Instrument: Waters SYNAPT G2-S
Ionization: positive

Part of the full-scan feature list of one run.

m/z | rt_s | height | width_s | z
166.098 | 716 | 9.0e2 | 98 | -
425.134 | 716 | 5.6e2 | 45 | -
786.828 | 716 | 4.9e2 | 76 | -
352.103 | 716 | 4.7e2 | 36 | -
188.119 | 716 | 4.0e2 | 43 | -
380.897 | 716 | 2.8e2 | 45 | -
107.968 | 716 | 2.6e2 | 25 | -
485.302 | 720 | 8.7e2 | 25 | -
215.089 | 720 | 8.4e2 | 114 | -
245.136 | 720 | 6.2e2 | 45 | -
178.123 | 720 | 5.7e2 | 128 | -
289.068 | 720 | 4.7e2 | 141 | -
178.134 | 720 | 4.6e2 | 186 | -
520.817 | 720 | 3.8e2 | 45 | -
167.118 | 720 | 3.6e2 | 60 | -
260.897 | 720 | 3.6e2 | 133 | -
159.100 | 720 | 3.1e2 | 40 | -
329.157 | 720 | 2.9e2 | 40 | -
458.273 | 720 | 2.7e2 | 36 | -
199.181 | 725 | 1.3e3 | 244 | -
469.328 | 725 | 9.9e2 | 23 | -
669.462 | 725 | 9.7e2 | 16 | -
185.115 | 725 | 6.8e2 | 215 | -
139.087 | 725 | 5.0e2 | 96 | -
147.093 | 725 | 4.3e2 | 141 | -
134.097 | 725 | 4.2e2 | 80 | -
398.239 | 725 | 3.6e2 | 28 | -
299.110 | 725 | 3.1e2 | 81 | -
493.120 | 725 | 2.8e2 | 33 | -
258.280 | 728 | 7.9e2 | 122 | -
343.173 | 728 | 4.5e2 | 178 | -
168.114 | 728 | 3.8e2 | 37 | -
291.157 | 728 | 3.8e2 | 61 | -
303.106 | 728 | 3.8e2 | 28 | -
114.092 | 728 | 3.8e2 | 49 | -
610.360 | 728 | 3.6e2 | 21 | -
251.046 | 728 | 3.0e2 | 25 | -
257.136 | 733 | 1.5e3 | 247 | -
271.152 | 733 | 1.3e3 | 203 | -
355.152 | 733 | 6.3e2 | 16 | -
